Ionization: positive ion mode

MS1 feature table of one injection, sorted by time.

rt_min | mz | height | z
14.84 | 970.560 | 2.6e1 | -
14.84 | 634.619 | 2.3e1 | -
14.84 | 590.559 | 2.2e1 | -
14.85 | 599.402 | 5.5e1 | -
14.85 | 1023.479 | 4.1e1 | -
14.85 | 527.229 | 3.6e1 | -
14.85 | 733.426 | 2.7e1 | -
14.85 | 512.225 | 2.6e1 | 2
14.85 | 544.190 | 2.5e1 | -
14.86 | 522.501 | 3.4e1 | -
14.86 | 609.178 | 2.9e1 | -
14.86 | 532.487 | 2.5e1 | -
14.86 | 578.194 | 2.3e1 | -
14.86 | 492.445 | 2.1e1 | -
14.86 | 646.630 | 2.0e1 | -
14.86 | 482.463 | 2.0e1 | -
14.87 | 508.485 | 3.8e1 | -
14.87 | 304.970 | 3.7e1 | -
14.87 | 291.617 | 3.3e1 | -
14.87 | 578.565 | 2.9e1 | -
14.87 | 550.524 | 2.5e1 | -
14.87 | 540.556 | 2.3e1 | -
14.87 | 142.991 | 2.1e1 | -
14.87 | 617.415 | 6.1e1 | -
14.87 | 433.233 | 3.1e1 | -
14.87 | 506.465 | 2.6e1 | -
14.87 | 592.579 | 2.6e1 | -
14.88 | 639.135 | 3.5e1 | -
14.88 | 1023.464 | 3.3e1 | -
14.88 | 239.239 | 2.9e1 | -
14.88 | 312.259 | 2.6e1 | -
14.88 | 527.242 | 2.5e1 | -
14.89 | 969.547 | 3.3e1 | -
14.89 | 594.597 | 2.6e1 | -
14.89 | 689.141 | 2.3e1 | -
14.90 | 141.982 | 5.7e1 | -
14.90 | 284.908 | 3.2e1 | -
14.90 | 581.586 | 2.2e1 | -
14.90 | 713.208 | 2.1e1 | -
14.91 | 552.545 | 3.5e1 | -
14.91 | 522.488 | 3.1e1 | -
14.91 | 992.554 | 2.1e1 | -
14.91 | 588.543 | 2.0e1 | -
14.92 | 641.128 | 3.3e1 | -
14.92 | 592.571 | 3.2e1 | -
14.92 | 606.597 | 3.0e1 | -
14.92 | 560.507 | 2.5e1 | -
14.92 | 534.502 | 2.2e1 | -
14.92 | 644.603 | 2.1e1 | -
14.93 | 468.278 | 3.4e1 | -
14.93 | 566.563 | 3.3e1 | -
14.93 | 578.553 | 3.1e1 | -
14.93 | 453.784 | 2.0e1 | -
14.93 | 582.224 | 2.0e1 | -
14.94 | 223.988 | 3.0e1 | -
14.95 | 494.470 | 2.8e1 | -
14.95 | 538.531 | 2.6e1 | -
14.95 | 604.580 | 2.6e1 | -
14.96 | 542.203 | 6.5e1 | -
14.96 | 186.982 | 4.7e1 | -
14.96 | 117.959 | 2.6e1 | -
14.96 | 520.487 | 2.2e1 | -
14.96 | 539.536 | 2.0e1 | -
14.97 | 115.966 | 5.2e1 | -
14.97 | 304.975 | 3.5e1 | -
14.97 | 580.205 | 3.3e1 | -
14.97 | 550.521 | 3.0e1 | -
14.97 | 992.537 | 2.2e1 | -
14.98 | 245.878 | 3.8e1 | -
14.98 | 527.233 | 3.1e1 | -
14.98 | 546.501 | 2.7e1 | -
14.98 | 568.570 | 2.7e1 | -
14.98 | 610.618 | 2.5e1 | -
14.98 | 486.292 | 2.5e1 | -
14.98 | 970.567 | 2.2e1 | -
14.98 | 616.402 | 6.1e1 | -
14.98 | 615.404 | 5.9e1 | -
14.98 | 655.391 | 4.3e1 | -
14.98 | 749.459 | 2.9e1 | -
14.98 | 554.558 | 2.8e1 | -
14.98 | 482.467 | 2.4e1 | -
14.98 | 574.521 | 2.4e1 | -
14.98 | 690.420 | 2.2e1 | -
14.99 | 282.274 | 8.4e1 | -
14.99 | 335.163 | 4.7e1 | -
14.99 | 341.161 | 3.6e1 | -
14.99 | 526.530 | 3.0e1 | -
14.99 | 824.545 | 2.6e1 | -
14.99 | 732.451 | 2.1e1 | -
14.99 | 624.629 | 2.0e1 | -
15.00 | 599.411 | 8.6e1 | -
15.00 | 485.285 | 8.2e1 | -
15.00 | 182.962 | 4.7e1 | -
15.00 | 991.535 | 4.4e1 | -
15.00 | 540.539 | 3.9e1 | -
15.00 | 564.545 | 3.6e1 | -
15.00 | 606.601 | 2.6e1 | -
15.00 | 602.558 | 2.4e1 | 1
15.00 | 689.422 | 2.3e1 | -
15.01 | 509.269 | 3.7e1 | -
